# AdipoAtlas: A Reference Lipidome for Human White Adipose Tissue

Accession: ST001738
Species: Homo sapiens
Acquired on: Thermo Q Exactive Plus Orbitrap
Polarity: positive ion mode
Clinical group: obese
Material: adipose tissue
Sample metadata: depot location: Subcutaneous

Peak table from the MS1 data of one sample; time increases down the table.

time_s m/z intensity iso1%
1343 212.074 2.6e6 -
1344 664.660 5.0e6 48
1344 102.092 3.6e6 -
1344 738.660 2.9e6 57
1344 743.615 2.4e6 52
1344 646.649 1.7e6 48
1344 712.644 1.4e6 56
1344 717.600 9.4e5 58
1344 702.616 7.3e5 57
1344 759.589 6.6e5 56
1344 146.980 2.7e6 -
1347 171.149 8.2e5 -
1348 158.154 1.1e6 -
1348 764.676 2.9e6 54
1348 770.634 1.4e6 -
1348 785.605 8.3e5 -
1349 163.133 4.9e5 -
1352 102.128 6.9e5 -
1352 769.631 2.4e6 -
1352 790.691 2.3e6 55
1353 795.647 2.3e6 48
1353 811.620 7.7e5 50
1355 805.706 1.4e6 -
1355 199.189 1.8e6 -
1356 214.085 1.9e6 -
1357 214.095 1.5e6 -
1357 146.980 2.4e6 -
1357 214.084 2.2e6 -
1357 114.092 1.7e6 -
1358 806.709 8.8e5 26
1359 498.901 5.0e5 -
1359 821.662 2.9e6 59
1360 102.092 3.4e6 -
1360 816.707 2.7e6 58
1360 837.636 1.1e6 60
1361 146.980 2.3e6 -
1361 118.065 1.7e6 -
1361 577.480 4.9e5 -
1363 214.085 2.8e6 -
1364 146.980 2.2e6 -
1364 160.023 9.1e5 -
1364 863.652 5.9e5 61
1364 847.678 1.4e6 -
1364 842.722 1.3e6 75
1365 114.092 1.8e6 -
1366 848.681 8.9e5 -
1366 430.914 8.7e5 8
1368 214.084 2.5e6 -
1368 146.980 2.2e6 -
1368 171.138 6.8e5 -
1369 214.096 1.5e6 -
1370 118.065 1.8e6 -
1370 899.767 1.1e6 68
1370 925.782 8.2e5 49
1371 226.951 4.4e6 -
1372 362.926 8.8e5 -
1372 119.086 5.8e5 -
1372 236.071 2.4e6 -
1372 158.964 1.0e6 -
1372 103.956 8.6e5 -
1373 216.923 1.1e6 -
1373 591.496 8.3e5 -
1373 900.712 6.7e5 48
1373 889.667 5.8e5 -
1374 149.023 3.2e6 -
1374 677.551 8.5e5 60
1375 102.092 3.3e6 -
1375 114.092 1.9e6 -
1375 873.694 1.4e6 60
1375 672.596 9.3e5 44
1376 178.058 4.9e5 -
1376 146.980 2.2e6 -
1377 223.096 1.9e6 -
1378 214.084 2.3e6 -
1378 146.980 2.0e6 -
1378 869.741 8.1e5 -
1380 142.004 5.4e5 -
1380 146.980 2.0e6 -
1380 118.065 1.8e6 -
1381 813.636 1.4e6 50
1382 771.647 4.1e6 57
1382 787.620 1.2e6 43
1382 214.095 1.7e6 -
1383 232.119 1.2e6 -
1383 125.986 8.7e5 -
1385 215.089 2.0e6 -
1385 118.065 1.8e6 -
1385 145.017 6.8e5 -
1385 740.676 3.7e6 46
1385 745.631 1.3e6 -
1387 114.092 1.6e6 11
1387 746.634 6.8e5 26
1387 141.000 5.5e6 -
1387 149.023 3.2e6 -
1388 199.189 1.8e6 -
1389 839.652 2.0e6 59
1389 868.738 1.4e6 -
1390 146.980 1.8e6 -
1391 118.065 1.8e6 -
1391 114.092 1.7e6 -
